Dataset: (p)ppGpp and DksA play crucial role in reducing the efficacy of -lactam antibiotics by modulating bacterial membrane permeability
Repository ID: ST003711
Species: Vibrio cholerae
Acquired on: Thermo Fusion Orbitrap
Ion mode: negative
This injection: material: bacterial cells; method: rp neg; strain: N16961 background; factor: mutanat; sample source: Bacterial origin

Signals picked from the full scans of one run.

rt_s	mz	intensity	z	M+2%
246	126.881	5.5e3	-	-
246	123.946	5.4e3	-	-
246	148.939	4.7e3	-	-
246	134.988	4.4e3	-	-
246	179.981	4.3e3	-	-
246	370.886	4.2e3	-	-
246	261.813	3.8e3	-	-
246	403.879	3.7e3	-	-
246	111.009	3.7e3	-	-
247	221.843	3.2e4	-	-
247	312.095	1.6e4	-	-
247	125.873	1.1e4	-	-
247	209.949	9.8e3	-	-
247	161.045	9.1e3	-	-
247	231.871	8.3e3	-	-
247	275.919	8.0e3	-	-
247	101.941	6.8e3	-	-
247	302.899	6.6e3	-	-
247	259.023	5.6e3	-	-
247	182.897	5.1e3	-	-
247	424.818	5.1e3	-	-
247	300.902	3.8e3	-	-
247	199.098	3.5e3	-	-
249	192.929	2.6e4	-	-
249	662.216	1.7e4	1	-
249	502.632	1.2e4	-	-
249	209.834	9.2e3	-	-
249	163.897	7.7e3	-	-
249	469.913	5.0e3	-	-
249	199.887	4.5e3	-	-
249	374.907	4.0e3	-	-
249	177.040	3.9e3	-	-
249	232.859	3.8e3	-	-
249	147.970	3.8e3	-	-
249	168.949	3.7e3	-	-
249	368.890	3.7e3	-	-
249	171.030	3.6e3	-	-
249	118.992	3.3e3	-	-
249	257.919	3.2e3	-	-
249	229.012	2.4e3	-	-
251	117.929	3.6e4	1	-
251	225.897	3.4e4	-	-
251	127.040	2.9e4	-	-
251	217.866	2.6e4	-	-
251	228.960	2.0e4	-	-
251	90.993	1.9e4	-	-
251	146.923	1.9e4	-	-
251	288.157	1.6e4	-	-
251	136.863	8.3e3	-	-
251	143.935	8.3e3	-	-
251	103.920	8.0e3	-	-
251	245.895	7.0e3	-	-
251	323.909	6.1e3	-	-
251	323.900	5.8e3	-	-
251	324.881	5.3e3	-	-
251	161.850	5.2e3	-	-
251	365.889	5.0e3	-	-
251	416.847	5.0e3	-	-
251	396.891	5.0e3	-	-
251	189.871	4.6e3	-	-
251	170.944	4.3e3	-	-
251	283.913	4.0e3	-	-
251	330.899	3.9e3	-	-
251	360.971	3.9e3	-	-
251	216.937	3.6e3	-	-
251	125.024	3.2e3	-	-
253	233.931	2.4e4	-	-
253	229.874	2.3e4	-	-
253	560.145	1.8e4	-	-
253	195.811	1.3e4	-	-
253	194.924	1.2e4	-	-
253	189.932	9.0e3	-	-
253	320.904	5.5e3	-	-
253	258.819	5.4e3	-	-
253	144.943	5.4e3	-	-
253	225.927	5.0e3	-	-
253	263.956	4.8e3	-	-
253	343.867	3.9e3	-	-
253	392.868	3.9e3	-	-
253	479.869	3.8e3	-	-
253	463.896	3.7e3	-	-
253	311.944	3.3e3	-	-
254	462.067	3.5e4	1	-
254	207.837	3.0e4	-	-
254	252.916	2.8e4	-	-
254	599.647	1.6e4	2	-
254	349.027	8.4e3	-	-
254	422.093	5.2e3	-	-
254	367.907	4.4e3	-	-
254	384.862	4.4e3	-	-
254	196.944	4.3e3	-	-
254	211.915	4.2e3	-	-
254	507.876	4.1e3	-	-
254	145.942	4.1e3	-	-
254	261.851	3.7e3	-	-
254	488.829	3.4e3	-	-
254	304.914	3.3e3	-	-
254	281.854	3.3e3	-	-
254	308.916	3.1e3	-	-
254	379.931	3.0e3	-	-
256	354.106	3.4e4	1	-
256	442.053	1.8e4	-	-
256	615.112	1.1e4	-	-
256	400.111	1.0e4	-	-
256	209.919	1.0e4	-	-
256	275.906	8.9e3	-	-
256	365.884	7.7e3	-	-
256	223.840	7.6e3	-	-
256	417.101	6.3e3	-	-
256	325.901	5.8e3	-	-
256	216.880	5.8e3	-	-
256	587.649	5.3e3	-	-
256	174.829	4.2e3	-	-
256	94.995	3.7e3	-	-
258	214.880	3.3e4	-	-
258	197.808	1.7e4	-	-
258	343.199	9.8e3	-	-
258	199.805	8.3e3	-	-
258	141.868	7.9e3	-	-
258	248.922	7.2e3	-	-
258	241.899	6.9e3	-	-
258	143.865	6.3e3	-	-
258	256.822	5.5e3	-	-
258	169.834	3.1e3	-	-
260	617.646	3.5e4	-	-
260	259.816	2.5e4	-	-
260	633.110	1.8e4	-	-
260	190.018	1.5e4	-	-
260	317.831	1.3e4	-	-
260	607.643	1.2e4	2	-
260	621.122	9.3e3	2	-
260	608.159	8.2e3	-	-
260	244.986	4.3e3	-	-
260	172.832	3.9e3	-	-
261	315.833	1.7e4	-	-
261	216.877	1.1e4	-	-
261	191.855	1.0e4	-	-
261	185.866	7.4e3	-	-
261	159.007	4.1e3	-	-
261	161.876	4.0e3	-	-
261	113.000	2.6e3	-	-
263	316.152	1.7e4	-	-
263	373.173	5.8e3	-	-
263	548.656	3.6e3	-	-
265	312.067	2.4e4	-	-
265	607.670	1.0e4	-	-
265	91.235	6.3e3	-	-
265	90.773	5.3e3	-	-
265	213.124	3.7e3	-	-
265	155.035	3.2e3	-	-
265	146.932	3.1e3	-	-
267	584.174	3.4e4	2	-
267	164.072	3.0e4	-	-
267	308.994	2.8e4	-	-
267	232.059	2.7e4	-	-
267	573.669	1.6e4	-	-
267	610.629	1.3e4	2	-
267	141.019	5.6e3	-	-
267	124.040	4.7e3	-	-
267	158.046	4.4e3	-	-
267	492.806	3.4e3	-	-
267	280.068	3.2e3	-	-
269	91.014	1.8e4	-	-
269	346.162	1.4e4	-	-
269	274.141	1.4e4	-	-
269	125.036	1.4e4	-	-
270	136.863	7.1e3	-	-
270	184.916	5.6e3	-	-
270	232.935	4.4e3	-	-
270	617.225	3.7e3	-	-
272	760.255	2.0e4	-	-
272	470.563	1.3e4	-	-
272	330.167	1.2e4	-	-
272	216.880	4.1e3	-	-
272	403.879	4.0e3	-	-
272	446.072	3.3e3	-	-
274	409.006	1.6e4	2	-
274	90.995	1.1e4	-	-
274	354.165	6.9e3	-	-
274	91.235	5.0e3	-	-
274	433.837	4.9e3	-	-
274	143.865	4.7e3	-	-
274	819.020	4.2e3	-	-
274	73.029	4.1e3	-	-
274	137.899	3.8e3	-	-
276	461.225	2.3e4	-	-
276	732.260	1.5e4	-	-
276	532.106	7.2e3	-	-
276	444.467	7.0e3	-	-
276	207.976	6.5e3	-	-
276	142.996	6.3e3	-	-
276	122.894	5.2e3	-	-
276	174.828	4.6e3	-	-
276	240.903	4.2e3	-	-
276	424.818	4.1e3	-	-
276	102.933	4.1e3	-	-
276	211.915	3.5e3	-	-
276	85.029	3.3e3	-	-
277	360.178	2.5e4	-	-
277	316.188	1.3e4	-	-
